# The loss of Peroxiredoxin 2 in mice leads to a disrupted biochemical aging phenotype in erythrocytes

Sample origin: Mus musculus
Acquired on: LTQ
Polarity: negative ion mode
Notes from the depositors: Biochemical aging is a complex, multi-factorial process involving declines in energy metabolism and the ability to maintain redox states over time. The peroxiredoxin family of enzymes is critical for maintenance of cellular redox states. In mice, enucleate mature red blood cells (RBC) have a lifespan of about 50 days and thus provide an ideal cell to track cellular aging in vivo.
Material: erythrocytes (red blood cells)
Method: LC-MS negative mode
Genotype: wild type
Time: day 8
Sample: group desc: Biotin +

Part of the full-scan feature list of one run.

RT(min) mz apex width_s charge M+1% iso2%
5.76 511.8 7.4e3 4 - - -
5.76 797.6 6.8e3 2 - - -
5.76 375.1 6.5e3 2 - - -
5.76 497.3 6.5e3 3 - - -
5.76 429.4 5.8e3 4 - - -
5.76 274.2 5.0e3 12 - - -
5.76 616.5 4.9e3 3 - - -
5.76 625.9 4.3e3 4 - - -
5.76 734.7 3.6e3 10 - - -
5.76 715.7 2.6e3 4 - - -
5.76 141.1 1.2e4 8 - - -
5.76 795.4 7.0e3 7 - - -
5.76 723.4 5.8e3 4 - - -
5.76 521.7 5.8e3 2 - - -
5.76 408.5 5.1e3 6 - - -
5.76 234.2 4.8e3 19 - - -
5.76 595.7 4.4e3 4 - - -
5.77 353.3 1.5e4 7 - - -
5.77 691.2 1.0e4 4 - - -
5.77 327.3 1.0e4 10 - - -
5.77 722.9 8.5e3 3 - - -
5.77 607.8 4.7e3 3 - - -
5.77 510.9 4.4e3 4 - - -
5.77 849.4 3.9e3 6 - - -
5.77 290.2 3.2e3 4 - - -
5.78 837.5 1.2e4 9 - - -
5.78 731.6 7.3e3 6 - - -
5.78 474.7 7.0e3 2 - - -
5.78 174.0 5.4e3 3 - - -
5.78 746.6 5.2e3 5 - - -
5.78 641.8 5.1e3 2 - - -
5.78 289.2 5.1e3 8 - - -
5.78 809.3 4.5e3 3 - - -
5.78 438.3 3.8e3 4 - - -
5.78 704.9 2.4e3 2 - - -
5.78 187.2 1.5e4 22 - - -
5.78 144.2 1.2e4 6 - - -
5.78 867.8 1.1e4 4 - - -
5.78 358.5 6.9e3 10 - - -
5.78 673.1 4.8e3 4 - - -
5.78 881.2 4.0e3 4 - - -
5.78 389.3 3.8e3 7 - - -
5.79 862.3 1.5e4 17 - - -
5.79 678.1 1.0e4 4 - - -
5.79 410.5 9.3e3 1 - - -
5.79 830.3 8.8e3 6 - - -
5.79 181.2 8.2e3 14 - - -
5.79 237.2 8.1e3 5 - - -
5.79 556.2 7.4e3 2 - - -
5.79 510.5 6.3e3 2 - - -
5.79 683.0 5.2e3 3 - - -
5.79 823.4 5.1e3 2 - - -
5.79 541.4 5.0e3 3 - - -
5.79 130.1 4.9e3 9 - - -
5.79 607.5 3.9e3 7 - - -
5.79 866.2 3.1e3 4 - - -
5.80 774.8 1.5e4 10 - - -
5.80 842.3 1.4e4 5 1 48 -
5.80 392.7 1.4e4 6 - - -
5.80 678.6 1.3e4 9 - - -
5.80 236.2 1.3e4 7 - - -
5.80 679.4 9.7e3 8 - - -
5.80 697.6 7.8e3 2 - - -
5.80 520.5 7.0e3 16 - - -
5.80 340.5 7.0e3 6 - - -
5.80 439.4 6.9e3 10 - - -
5.80 507.4 6.3e3 9 - - -
5.80 709.0 6.1e3 11 - - -
5.80 350.6 6.0e3 3 - - -
5.80 482.8 5.4e3 4 - - -
5.80 380.4 5.1e3 3 - - -
5.80 605.8 4.9e3 7 - - -
5.80 512.7 4.8e3 4 - - -
5.80 288.3 4.2e3 2 - - -
5.80 416.2 3.6e3 2 - - -
5.80 542.5 3.1e3 2 - - -
5.81 396.7 1.3e4 8 - - -
5.81 398.4 1.2e4 7 - - -
5.81 383.3 1.0e4 3 - - -
5.81 407.3 8.3e3 2 - - -
5.81 395.4 7.7e3 4 - - -
5.81 764.1 7.6e3 9 - - -
5.81 856.4 7.4e3 3 - - -
5.81 681.5 6.6e3 4 - - -
5.81 449.4 6.4e3 2 - - -
5.81 378.3 5.2e3 4 - - -
5.81 696.2 5.0e3 8 - - -
5.81 337.3 4.9e3 8 - - -
5.81 540.4 4.9e3 3 - - -
5.81 796.8 4.8e3 4 - - -
5.81 629.4 4.0e3 9 - - -
5.81 658.4 3.0e3 4 - - -
5.81 618.0 1.1e4 3 - - -
5.81 696.9 1.1e4 2 - - -
5.81 354.8 1.1e4 4 - - -
5.81 877.6 1.1e4 4 - - -
5.81 603.9 9.5e3 2 - - -
5.81 374.2 8.3e3 5 - - -
5.81 909.5 7.7e3 4 - - -
5.81 393.4 7.2e3 4 - - -
